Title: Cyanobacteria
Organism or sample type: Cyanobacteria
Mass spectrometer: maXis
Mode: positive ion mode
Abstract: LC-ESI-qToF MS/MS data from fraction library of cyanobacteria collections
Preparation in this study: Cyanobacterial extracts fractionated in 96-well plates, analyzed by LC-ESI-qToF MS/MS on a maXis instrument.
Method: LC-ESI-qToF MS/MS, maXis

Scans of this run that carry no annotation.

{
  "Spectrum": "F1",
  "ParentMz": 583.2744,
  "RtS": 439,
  "msms": [[581.312,999],[568.229,634],[539.229,504],[540.236,365],[554.253,348],[533.211,252],[580.397,228],[569.242,225],[278.279,208],[508.286,208],[151.119,191],[581.362,188],[236.968,184],[323.695,181],[126.131,174],[341.165,174],[522.265,170],[219.942,167]]
}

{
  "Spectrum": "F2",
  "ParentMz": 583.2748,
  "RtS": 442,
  "msms": [[581.308,999],[539.225,914],[581.352,715],[540.229,642],[566.233,460],[495.243,437],[555.253,415],[569.226,386],[568.227,380],[121.099,369],[512.208,363],[568.275,346],[358.913,329],[501.455,318],[197.136,295],[447.105,290],[172.115,284],[490.187,284]]
}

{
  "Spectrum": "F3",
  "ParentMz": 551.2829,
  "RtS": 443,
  "msms": [[549.325,999],[505.259,702],[461.245,643],[421.101,623],[549.255,564],[450.186,534],[288.914,515],[481.256,515],[533.274,515],[268.933,505],[458.190,495],[462.263,495],[527.353,495],[463.210,485],[433.752,475],[91.052,465],[410.235,465],[271.259,445]]
}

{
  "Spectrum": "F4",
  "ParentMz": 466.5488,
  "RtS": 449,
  "msms": [[464.290,999],[230.128,871],[220.102,692],[463.280,692],[149.138,640],[386.672,615],[355.229,602],[413.240,602],[331.925,577],[258.086,563],[134.094,551],[167.157,551],[336.159,551],[441.275,538],[133.091,512],[189.133,512],[371.223,512],[411.797,512]]
}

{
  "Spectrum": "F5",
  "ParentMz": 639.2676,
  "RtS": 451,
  "msms": [[552.238,999],[493.220,335],[503.210,290],[553.239,279],[494.223,270],[612.254,153],[549.197,132],[480.204,128],[524.271,115],[554.231,115],[563.807,114],[537.207,112],[247.157,100],[597.347,100],[548.198,99],[579.248,95],[396.284,91],[540.251,91]]
}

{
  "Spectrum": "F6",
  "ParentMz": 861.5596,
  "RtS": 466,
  "msms": [[857.573,999],[462.438,790],[107.045,760],[302.215,746],[813.591,746],[859.481,746],[226.946,731],[436.239,731],[787.352,715],[158.962,701],[705.804,701],[743.311,701],[214.110,671],[829.225,656],[755.406,641],[760.913,641],[785.645,641],[315.098,626]]
}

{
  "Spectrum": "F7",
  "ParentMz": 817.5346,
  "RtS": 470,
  "msms": [[226.951,999],[815.467,849],[756.512,712],[165.133,699],[79.005,687],[345.014,674],[264.964,649],[809.453,637],[801.574,625],[495.564,612],[309.140,587],[377.917,587],[405.232,587],[465.384,587],[466.544,574],[815.714,574],[240.186,562],[805.574,550]]
}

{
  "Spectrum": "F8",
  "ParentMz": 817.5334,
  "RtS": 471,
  "msms": [[509.307,999],[737.258,952],[814.625,935],[395.076,904],[706.719,888],[815.495,872],[814.508,856],[810.863,825],[193.100,808],[801.511,777],[814.204,761],[652.432,745],[631.861,730],[155.074,714],[226.949,698],[775.880,698],[782.624,698],[270.218,666]]
}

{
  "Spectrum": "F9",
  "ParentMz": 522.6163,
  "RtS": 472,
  "msms": [[375.826,999],[182.116,964],[249.192,929],[495.368,894],[382.698,841],[371.242,823],[333.213,806],[274.890,789],[214.110,771],[270.306,771],[451.831,771],[463.355,771],[120.042,754],[252.271,754],[265.161,754],[202.097,718],[239.142,718],[271.338,718]]
}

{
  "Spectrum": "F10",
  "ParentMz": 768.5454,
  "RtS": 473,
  "msms": [[765.517,999],[231.195,470],[766.424,461],[199.117,452],[226.777,452],[157.106,444],[562.820,444],[407.177,418],[175.113,410],[612.817,410],[332.179,384],[504.338,376],[594.326,376],[765.196,376],[564.691,359],[605.561,359],[288.913,350],[392.248,350]]
}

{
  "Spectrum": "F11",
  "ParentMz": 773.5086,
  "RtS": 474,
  "msms": [[173.154,999],[771.364,956],[560.472,850],[771.493,701],[288.159,584],[769.381,574],[769.532,563],[244.932,552],[285.150,542],[178.115,510],[222.135,510],[220.929,500],[513.196,500],[599.227,500],[223.100,489],[506.872,489],[510.463,478],[569.849,478]]
}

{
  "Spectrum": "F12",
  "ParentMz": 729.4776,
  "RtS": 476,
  "msms": [[727.453,999],[226.947,844],[141.082,830],[726.409,740],[307.989,727],[657.356,714],[333.235,701],[675.109,662],[699.837,649],[349.185,623],[435.666,623],[532.108,623],[159.975,610],[155.067,597],[494.275,597],[200.952,584],[424.891,584],[605.233,584]]
}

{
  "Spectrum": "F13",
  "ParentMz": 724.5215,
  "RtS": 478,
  "msms": [[163.111,999],[214.119,999],[389.275,980],[701.338,980],[543.391,961],[208.119,942],[625.284,923],[433.206,905],[142.060,886],[661.332,867],[276.089,848],[514.873,848],[178.048,829],[200.955,829],[425.334,811],[651.486,811],[658.372,792],[333.290,773]]
}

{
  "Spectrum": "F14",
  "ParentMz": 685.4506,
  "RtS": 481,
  "msms": [[682.402,999],[683.333,921],[683.442,856],[430.918,688],[435.267,688],[355.217,675],[533.252,675],[683.286,623],[571.427,610],[673.244,610],[603.409,597],[646.215,584],[224.985,571],[511.268,571],[669.058,571],[305.149,558],[344.168,558],[605.714,558]]
}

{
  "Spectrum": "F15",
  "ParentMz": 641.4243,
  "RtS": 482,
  "msms": [[287.140,999],[633.919,926],[606.860,674],[555.297,662],[589.344,650],[609.393,650],[236.155,626],[561.240,614],[574.223,614],[406.844,566],[543.791,566],[637.522,566],[414.357,542],[509.811,542],[585.215,542],[187.050,530],[242.921,530],[395.345,530]]
}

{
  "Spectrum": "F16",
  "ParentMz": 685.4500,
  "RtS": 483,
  "msms": [[683.249,999],[331.186,891],[287.977,878],[412.128,783],[439.788,783],[664.822,783],[436.875,715],[549.351,689],[616.021,662],[455.281,648],[504.360,648],[397.350,635],[420.913,621],[554.803,621],[668.265,621],[269.237,607],[330.795,607],[681.978,607]]
}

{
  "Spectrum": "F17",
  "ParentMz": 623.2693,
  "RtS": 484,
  "msms": [[536.242,999],[491.208,457],[477.231,430],[537.249,415],[492.211,404],[563.236,323],[502.237,250],[501.231,242],[607.459,211],[596.341,208],[490.654,204],[305.201,200],[538.232,200],[148.009,196],[490.742,196],[211.148,192],[621.251,192],[281.175,185]]
}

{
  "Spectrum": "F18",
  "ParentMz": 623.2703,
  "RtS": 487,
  "msms": [[538.252,999],[565.250,869],[536.244,817],[466.232,799],[491.206,773],[503.236,769],[451.210,682],[563.227,626],[465.237,569],[493.262,569],[452.222,487],[537.248,482],[492.210,448],[523.236,448],[581.285,382],[521.248,356],[467.254,343],[621.390,339]]
}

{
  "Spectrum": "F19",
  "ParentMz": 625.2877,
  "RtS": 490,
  "msms": [[538.257,999],[565.245,707],[466.235,527],[451.212,473],[493.260,458],[521.253,432],[465.229,412],[539.258,340],[623.250,339],[494.265,334],[503.243,313],[566.245,298],[523.234,298],[537.249,282],[492.214,280],[452.219,256],[581.274,222],[509.219,206]]
}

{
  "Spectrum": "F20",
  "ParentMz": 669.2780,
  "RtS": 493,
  "msms": [[582.255,999],[667.292,526],[538.266,396],[523.237,347],[535.230,309],[540.279,309],[207.133,304],[583.250,304],[208.961,299],[665.398,299],[667.509,299],[435.766,293],[503.217,288],[373.238,282],[625.250,282],[666.273,282],[366.144,271],[539.239,271]]
}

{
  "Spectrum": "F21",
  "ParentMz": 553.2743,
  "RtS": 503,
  "msms": [[551.379,999],[551.342,601],[343.213,490],[116.068,453],[166.006,453],[352.896,444],[93.067,435],[215.122,426],[235.127,426],[260.107,426],[333.214,426],[537.267,426],[550.462,416],[493.550,407],[493.302,389],[502.423,389],[516.320,389],[263.259,379]]
}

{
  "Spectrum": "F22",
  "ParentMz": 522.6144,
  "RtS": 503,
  "msms": [[487.282,999],[520.293,982],[321.126,929],[152.070,841],[140.063,806],[425.852,789],[519.242,789],[235.204,753],[510.827,736],[514.350,718],[260.117,701],[362.933,701],[356.212,683],[345.014,666],[145.944,631],[453.152,631],[508.504,631],[184.887,614]]
}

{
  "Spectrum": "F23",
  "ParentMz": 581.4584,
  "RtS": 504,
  "msms": [[579.265,999],[399.260,673],[144.103,612],[486.206,571],[579.509,571],[389.715,561],[204.088,520],[350.809,520],[284.878,510],[364.219,510],[126.086,500],[570.333,500],[476.331,489],[149.120,479],[579.365,479],[313.282,469],[577.853,438],[294.213,428]]
}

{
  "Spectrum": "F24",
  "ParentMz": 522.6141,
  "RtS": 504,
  "msms": [[217.197,999],[166.027,928],[393.353,728],[467.782,728],[251.147,714],[133.086,699],[275.190,699],[207.207,685],[345.243,671],[481.321,671],[287.143,657],[483.292,642],[142.094,628],[270.306,628],[271.233,600],[494.434,600],[201.133,585],[455.863,571]]
}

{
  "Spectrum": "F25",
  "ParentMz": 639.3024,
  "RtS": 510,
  "msms": [[538.254,999],[521.251,832],[465.229,666],[565.243,618],[547.227,612],[467.233,601],[451.215,559],[492.213,489],[566.242,489],[504.246,462],[539.254,414],[574.518,408],[503.249,392],[524.239,360],[466.227,355],[637.271,317],[606.401,306],[404.719,295]]
}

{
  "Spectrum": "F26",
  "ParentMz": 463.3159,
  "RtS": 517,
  "msms": [[102.066,999],[156.966,789],[339.293,789],[398.215,773],[297.130,709],[452.770,693],[214.256,661],[365.322,661],[330.907,644],[399.038,644],[453.232,644],[257.044,628],[415.098,628],[157.046,612],[403.271,580]]
}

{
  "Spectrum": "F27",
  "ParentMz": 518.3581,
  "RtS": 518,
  "msms": [[515.393,999],[516.403,700],[482.274,281],[155.104,268],[508.358,263],[405.324,250],[516.367,250],[282.083,236],[467.735,236],[169.199,232],[324.168,232],[199.126,228],[243.147,228],[423.714,228],[226.952,223],[265.164,214],[324.971,214],[225.248,205]]
}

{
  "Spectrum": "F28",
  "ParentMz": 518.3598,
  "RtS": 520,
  "msms": [[515.393,999],[507.354,333],[516.393,251],[507.853,212],[395.725,200],[234.039,158],[188.097,155],[476.127,155],[249.145,152],[322.247,147],[284.069,144],[502.424,141],[210.119,138],[213.162,135],[218.101,135],[276.168,133],[368.738,130],[385.182,130]]
}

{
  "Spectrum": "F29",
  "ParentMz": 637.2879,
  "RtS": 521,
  "msms": [[550.257,999],[491.244,325],[551.260,282],[492.246,118],[563.229,100],[535.234,92],[501.230,80],[552.260,67],[518.232,60],[502.232,51],[564.224,47],[536.236,46],[503.206,42],[577.249,36],[493.254,31],[521.253,29],[546.220,27],[519.237,27]]
}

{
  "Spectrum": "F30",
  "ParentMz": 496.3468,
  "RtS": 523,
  "msms": [[494.567,999],[226.949,91],[485.323,78],[494.368,74],[269.106,71],[124.081,68],[217.117,67],[158.964,65],[273.045,62],[340.162,58],[362.902,57],[237.109,55],[241.292,55],[383.165,55],[480.352,55],[493.363,55],[232.128,54],[359.257,54]]
}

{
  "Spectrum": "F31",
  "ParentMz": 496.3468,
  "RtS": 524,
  "msms": [[494.565,999],[226.950,138],[325.768,75],[340.126,74],[155.094,73],[221.154,69],[330.136,68],[373.726,68],[175.092,66],[344.264,66],[373.215,65],[232.968,64],[133.098,63],[485.839,63],[210.116,61],[490.159,60],[300.729,59],[428.364,58]]
}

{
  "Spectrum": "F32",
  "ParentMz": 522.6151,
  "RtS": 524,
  "msms": [[270.317,999],[275.198,971],[303.240,830],[291.153,760],[520.583,760],[166.052,746],[209.139,732],[509.230,704],[371.157,676],[177.117,633],[277.201,605],[225.075,591],[321.258,591],[436.255,577],[425.387,563],[479.071,563],[497.199,563],[383.290,549]]
}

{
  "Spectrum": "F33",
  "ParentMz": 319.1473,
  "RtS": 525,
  "msms": [[251.118,999],[274.139,339],[267.130,170],[258.125,164],[303.123,84],[289.126,56],[236.094,50],[243.103,48],[275.140,37],[229.087,36],[273.116,36],[230.111,35],[252.114,35],[280.122,34],[250.111,33],[264.109,32],[246.126,32],[283.143,30]]
}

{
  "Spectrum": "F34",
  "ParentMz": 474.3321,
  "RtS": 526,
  "msms": [[472.375,999],[471.361,913],[471.330,578],[321.189,341],[344.160,341],[166.091,318],[471.422,306],[251.125,300],[442.496,300],[258.194,295],[143.085,289],[227.136,271],[471.808,271],[363.176,254],[333.202,243],[225.155,237],[472.486,237],[429.069,231]]
}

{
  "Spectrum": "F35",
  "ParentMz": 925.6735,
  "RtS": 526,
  "msms": [[922.014,999],[923.004,428],[924.019,163],[565.963,118],[309.233,115],[605.497,90],[242.920,86],[922.140,83],[313.095,81],[519.417,81],[921.889,81],[651.893,80],[228.961,78],[790.994,78],[292.183,76],[906.445,76],[424.214,75],[449.195,75]]
}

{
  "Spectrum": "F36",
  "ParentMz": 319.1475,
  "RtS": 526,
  "msms": [[251.118,999],[274.140,426],[267.131,175],[303.124,121],[236.093,111],[258.124,111],[289.125,95],[243.104,70],[229.088,58],[237.103,57],[252.116,52],[242.114,52],[250.110,35],[273.113,33],[280.121,30],[216.092,26],[230.114,25],[283.146,25]]
}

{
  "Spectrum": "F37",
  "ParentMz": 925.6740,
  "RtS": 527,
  "msms": [[922.006,999],[923.009,454],[677.976,120],[393.152,118],[922.166,106],[347.158,98],[517.772,96],[893.553,96],[701.570,94],[607.355,92],[209.148,90],[234.971,86],[357.208,86],[254.139,84],[369.181,84],[611.266,84],[636.467,84],[301.212,82]]
}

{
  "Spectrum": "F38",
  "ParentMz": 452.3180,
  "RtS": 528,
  "msms": [[449.795,999],[308.828,567],[450.334,538],[381.299,528],[222.152,509],[199.124,490],[255.147,471],[231.053,442],[421.240,442],[441.806,432],[303.102,423],[370.322,423],[359.246,413],[427.793,413],[353.330,403],[313.321,394],[405.168,394],[188.103,384]]
}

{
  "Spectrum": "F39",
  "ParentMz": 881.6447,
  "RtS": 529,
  "msms": [[395.144,999],[748.458,919],[842.443,899],[850.595,879],[864.559,879],[683.435,859],[801.022,859],[352.279,839],[524.606,839],[867.031,839],[569.450,819],[226.949,799],[583.253,799],[244.039,779],[303.258,779],[232.902,759],[313.212,759],[596.570,759]]
}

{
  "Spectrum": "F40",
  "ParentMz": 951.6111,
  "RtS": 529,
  "msms": [[949.622,999],[947.579,943],[423.236,830],[882.610,774],[156.070,718],[442.309,718],[421.371,689],[881.623,689],[773.090,662],[340.975,648],[282.278,633],[517.193,633],[532.375,633],[552.463,619],[476.171,605],[380.324,591],[566.457,591],[524.173,577]]
}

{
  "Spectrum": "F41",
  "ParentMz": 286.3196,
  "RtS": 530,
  "msms": [[284.293,999],[262.088,571],[245.203,562],[236.090,514],[198.854,485],[151.000,476],[220.926,476],[243.843,447],[133.098,400],[267.158,400],[206.978,390],[225.224,390],[243.260,381],[109.102,362],[265.907,362],[269.306,352],[284.187,343],[241.199,333]]
}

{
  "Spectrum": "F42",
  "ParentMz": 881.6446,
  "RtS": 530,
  "msms": [[877.657,999],[164.916,983],[444.140,874],[213.125,811],[337.109,811],[621.211,811],[321.658,734],[837.471,734],[301.220,718],[342.984,718],[165.057,703],[362.933,703],[268.966,655],[878.631,655],[788.946,640],[453.127,624],[494.598,624],[691.398,624]]
}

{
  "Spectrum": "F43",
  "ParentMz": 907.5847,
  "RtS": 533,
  "msms": [[226.952,999],[903.659,781],[837.593,752],[904.554,722],[437.316,653],[227.950,564],[184.117,554],[235.136,554],[905.580,554],[505.362,505],[228.148,475],[271.007,475],[498.915,475],[313.275,465],[871.442,465],[628.239,455],[736.253,445],[678.713,435]]
}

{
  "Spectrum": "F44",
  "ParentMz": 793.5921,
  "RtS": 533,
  "msms": [[226.949,999],[158.979,683],[243.942,670],[217.159,657],[698.374,632],[366.018,607],[123.941,569],[262.923,569],[723.585,569],[669.397,556],[778.454,556],[480.169,543],[493.341,531],[413.308,506],[635.438,506],[658.214,506],[257.249,493],[789.566,493]]
}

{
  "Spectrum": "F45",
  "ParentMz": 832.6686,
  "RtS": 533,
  "msms": [[829.504,999],[163.152,917],[236.090,794],[292.969,794],[146.095,780],[226.957,753],[810.591,712],[518.914,698],[795.404,643],[265.177,630],[314.280,630],[392.111,630],[153.125,602],[216.915,602],[129.989,588],[301.202,588],[337.163,588],[353.198,588]]
}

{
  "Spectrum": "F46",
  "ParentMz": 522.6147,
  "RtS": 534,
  "msms": [[507.494,999],[429.276,892],[335.076,874],[474.456,838],[388.855,785],[506.531,785],[415.078,749],[297.037,731],[475.567,731],[294.218,696],[217.085,660],[520.284,660],[431.241,642],[270.310,624],[359.182,624],[385.944,624],[517.687,624],[271.319,589]]
}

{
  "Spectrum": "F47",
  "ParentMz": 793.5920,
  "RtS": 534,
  "msms": [[758.007,999],[609.461,982],[467.335,878],[277.185,792],[464.109,792],[371.192,775],[348.245,757],[525.057,757],[261.106,741],[283.281,741],[522.604,741],[791.508,741],[255.137,723],[370.238,706],[455.345,706],[237.133,689],[425.203,689],[607.218,689]]
}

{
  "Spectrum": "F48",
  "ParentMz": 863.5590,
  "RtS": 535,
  "msms": [[793.563,999],[860.600,888],[321.226,790],[631.756,703],[301.181,666],[774.130,666],[797.263,666],[226.945,617],[170.098,605],[309.258,605],[383.236,605],[201.068,592],[251.220,592],[226.127,555],[253.160,555],[535.419,555],[759.399,555],[375.225,543]]
}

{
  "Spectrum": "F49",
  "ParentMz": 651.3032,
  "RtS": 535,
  "msms": [[550.258,999],[551.261,631],[491.246,446],[564.237,220],[505.270,200],[501.230,175],[552.268,147],[649.437,121],[649.533,112],[492.249,101],[503.206,95],[550.010,95],[535.235,94],[565.228,92],[519.235,88],[577.238,81],[628.105,78],[207.093,77]]
}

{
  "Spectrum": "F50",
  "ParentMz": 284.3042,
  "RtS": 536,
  "msms": [[215.105,999],[71.050,926],[185.174,926],[151.041,890],[97.097,835],[207.099,835],[268.298,799],[282.301,799],[248.255,781],[200.879,763],[160.983,708],[246.080,708],[282.271,672]]
}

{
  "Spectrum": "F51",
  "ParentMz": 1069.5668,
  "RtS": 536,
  "msms": [[535.271,999],[536.272,512],[533.250,194],[537.278,161],[485.264,54],[784.403,43],[536.147,42],[1032.691,39],[373.912,39],[746.420,39],[1009.049,39],[226.957,36],[695.260,36],[717.230,35],[890.285,35],[337.167,34],[533.316,34],[557.258,33]]
}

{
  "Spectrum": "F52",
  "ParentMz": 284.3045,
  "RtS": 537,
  "msms": [[281.149,999],[172.171,615],[223.124,569],[79.005,558],[138.131,546],[144.133,534],[187.873,534],[268.190,534],[273.240,534],[282.284,500],[154.015,476],[162.903,476],[213.000,441],[97.099,407]]
}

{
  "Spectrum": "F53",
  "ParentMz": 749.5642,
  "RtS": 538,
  "msms": [[467.533,999],[497.282,878],[634.180,832],[710.492,832],[150.077,757],[343.128,741],[728.412,666],[441.137,636],[492.273,636],[535.267,636],[255.137,621],[718.275,621],[746.490,621],[687.134,605],[705.208,605],[728.552,605],[605.170,591],[259.088,575]]
}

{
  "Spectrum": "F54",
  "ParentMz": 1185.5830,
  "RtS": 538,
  "msms": [[651.281,999],[652.282,582],[535.268,167],[536.272,166],[653.286,165],[550.264,161],[551.256,105],[533.250,77],[580.289,65],[226.956,64],[534.269,60],[928.477,54],[1047.259,53],[155.129,51],[522.343,51],[1047.955,48],[185.887,47],[482.270,47]]
}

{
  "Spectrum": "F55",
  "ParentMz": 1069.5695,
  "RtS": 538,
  "msms": [[535.270,999],[536.275,328],[537.281,151],[533.256,103],[534.250,85],[226.955,76],[451.878,64],[299.199,56],[463.227,52],[1028.920,52],[424.900,50],[1055.707,50],[452.178,49],[580.234,49],[1011.294,49],[1006.604,47],[507.287,46],[1004.660,46]]
}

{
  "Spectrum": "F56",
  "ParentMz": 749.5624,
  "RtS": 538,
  "msms": [[465.345,999],[591.181,739],[636.327,739],[275.194,725],[257.156,684],[406.820,684],[590.552,684],[678.190,670],[462.298,657],[471.185,616],[140.070,602],[243.129,602],[579.908,602],[619.481,602],[277.105,588],[339.987,588],[512.281,575],[524.278,575]]
}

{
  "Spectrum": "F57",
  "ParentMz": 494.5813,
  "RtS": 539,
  "msms": [[226.948,999],[279.163,379],[167.070,366],[238.195,366],[214.172,340],[326.142,307],[331.295,300],[385.190,300],[492.377,300],[288.920,294],[255.280,281],[195.116,268],[391.339,268],[430.192,268],[174.032,261],[242.289,248],[320.139,248],[390.989,248]]
}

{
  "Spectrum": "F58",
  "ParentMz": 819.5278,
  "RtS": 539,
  "msms": [[750.544,999],[107.968,939],[751.542,880],[749.544,865],[177.118,820],[368.299,775],[725.563,760],[815.688,760],[479.328,730],[793.464,700],[184.071,686],[203.128,686],[484.243,686],[794.947,686],[626.440,671],[703.607,671],[767.907,656],[817.606,656]]
}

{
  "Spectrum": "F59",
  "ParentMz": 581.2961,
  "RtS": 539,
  "msms": [[550.254,999],[449.226,797],[578.473,666],[553.287,622],[579.250,622],[549.246,569],[552.282,569],[579.337,490],[552.692,464],[162.096,412],[208.116,412],[540.291,412],[543.276,403],[299.337,385],[461.211,385],[562.223,385],[579.416,385],[257.211,377]]
}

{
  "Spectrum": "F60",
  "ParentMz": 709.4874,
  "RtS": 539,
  "msms": [[705.513,999],[236.142,787],[666.076,774],[443.255,662],[619.783,662],[663.356,662],[373.242,637],[456.896,624],[283.114,599],[466.530,587],[437.188,574],[659.272,537],[706.513,537],[624.892,524],[455.120,512],[456.309,512],[658.562,512],[211.090,500]]
}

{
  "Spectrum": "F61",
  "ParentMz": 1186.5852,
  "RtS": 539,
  "msms": [[651.285,999],[652.289,300],[653.292,208],[535.270,204],[226.948,144],[894.881,91],[551.258,79],[654.290,77],[651.380,76],[374.143,73],[409.369,71],[643.264,71],[424.894,68],[673.265,68],[949.105,68],[1135.896,66],[300.892,65],[536.283,65]]
}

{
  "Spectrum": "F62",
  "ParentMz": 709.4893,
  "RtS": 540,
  "msms": [[706.509,999],[705.507,985],[707.493,765],[226.957,503],[623.913,439],[591.666,425],[670.449,397],[398.212,369],[521.443,369],[286.193,354],[382.835,340],[508.971,340],[663.639,340],[663.746,340],[195.111,333],[254.184,333],[313.265,333],[566.893,319]]
}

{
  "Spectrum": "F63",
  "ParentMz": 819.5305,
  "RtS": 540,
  "msms": [[749.535,999],[817.506,648],[741.410,626],[283.238,571],[750.537,560],[785.457,560],[628.385,516],[519.849,494],[710.466,494],[484.931,483],[576.123,483],[271.302,472],[298.876,472],[381.151,472],[559.295,472],[479.364,461],[577.434,450],[601.055,450]]
}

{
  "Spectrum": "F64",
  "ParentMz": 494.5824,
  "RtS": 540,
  "msms": [[288.923,999],[226.950,637],[270.317,435],[451.349,395],[492.344,395],[492.521,395],[463.287,387],[486.875,387],[272.700,379],[439.688,363],[465.028,363],[125.061,338],[240.279,338],[362.922,338],[491.585,338],[455.376,330],[462.392,330],[298.250,322]]
}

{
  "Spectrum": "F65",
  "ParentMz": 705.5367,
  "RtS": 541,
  "msms": [[667.398,999],[226.950,897],[430.910,783],[701.551,772],[698.805,636],[159.967,545],[185.101,545],[362.938,545],[262.927,522],[553.272,511],[135.077,500],[463.249,500],[593.313,500],[701.097,500],[145.104,488],[257.198,488],[435.127,488],[646.408,488]]
}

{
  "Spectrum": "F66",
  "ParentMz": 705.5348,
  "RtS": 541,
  "msms": [[226.950,999],[667.420,644],[702.545,416],[512.307,342],[584.984,335],[702.400,335],[492.825,329],[668.450,329],[599.465,322],[158.970,315],[430.913,315],[634.445,315],[414.292,309],[490.768,302],[498.895,302],[262.923,295],[413.867,295],[468.321,295]]
}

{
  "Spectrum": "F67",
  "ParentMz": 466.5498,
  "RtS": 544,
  "msms": [[242.280,999],[422.760,775],[214.248,723],[292.186,723],[371.165,697],[446.764,683],[441.693,670],[453.690,657],[153.137,618],[400.391,591],[464.426,591],[251.115,578],[442.145,578],[259.235,565],[463.783,565],[244.290,552],[298.263,552],[456.913,552]]
}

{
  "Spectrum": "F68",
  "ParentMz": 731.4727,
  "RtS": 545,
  "msms": [[184.074,999],[729.434,819],[259.110,791],[515.199,791],[238.923,735],[325.280,735],[421.419,735],[605.801,722],[202.128,680],[183.146,666],[227.143,666],[401.806,666],[636.331,666],[523.599,624],[226.954,610],[612.767,610],[661.505,610],[686.028,610]]
}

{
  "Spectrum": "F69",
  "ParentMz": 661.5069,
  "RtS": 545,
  "msms": [[574.223,999],[381.298,970],[659.386,816],[198.102,802],[585.340,746],[385.237,731],[550.102,689],[575.936,689],[101.943,661],[253.141,633],[259.158,633],[540.297,605],[338.923,591],[391.111,591],[418.251,591],[604.303,577],[393.136,563],[609.441,563]]
}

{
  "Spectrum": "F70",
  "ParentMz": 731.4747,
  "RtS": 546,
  "msms": [[728.440,999],[550.550,929],[661.488,916],[162.077,888],[568.564,874],[578.193,735],[662.520,735],[494.577,721],[123.116,666],[729.561,638],[383.216,624],[487.221,624],[638.663,624],[94.076,610],[333.199,610],[463.873,610],[226.951,596],[466.543,596]]
}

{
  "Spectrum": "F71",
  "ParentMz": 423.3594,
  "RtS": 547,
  "msms": [[288.916,999],[377.202,385],[421.796,367],[419.168,361],[419.453,331],[121.108,319],[339.217,319],[339.818,313],[369.733,301],[421.234,289],[218.143,283],[286.092,283],[310.870,283],[217.039,277],[74.928,271],[394.076,271],[419.294,271],[137.123,265]]
}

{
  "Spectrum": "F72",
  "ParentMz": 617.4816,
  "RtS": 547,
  "msms": [[492.883,999],[374.374,916],[422.430,916],[278.133,849],[483.411,833],[379.199,816],[603.717,816],[163.073,749],[251.135,749],[609.025,732],[570.785,699],[331.146,682],[582.455,682],[615.871,682],[384.242,666],[226.954,633],[271.007,633],[400.120,633]]
}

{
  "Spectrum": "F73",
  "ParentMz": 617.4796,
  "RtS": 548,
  "msms": [[226.950,999],[151.117,799],[317.190,756],[150.084,728],[489.737,714],[231.125,699],[368.272,699],[320.324,671],[553.937,671],[319.203,642],[496.800,642],[614.476,642],[99.078,628],[225.218,628],[429.783,628],[480.841,614],[590.663,614],[239.139,599]]
}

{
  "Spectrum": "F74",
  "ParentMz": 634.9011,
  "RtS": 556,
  "msms": [[226.951,999],[535.273,943],[552.270,943],[579.261,585],[508.301,399],[632.490,353],[430.910,338],[621.270,303],[402.014,293],[165.123,282],[277.188,282],[359.880,267],[421.237,252],[496.898,252],[507.274,252],[414.098,247],[234.191,242],[311.288,237]]
}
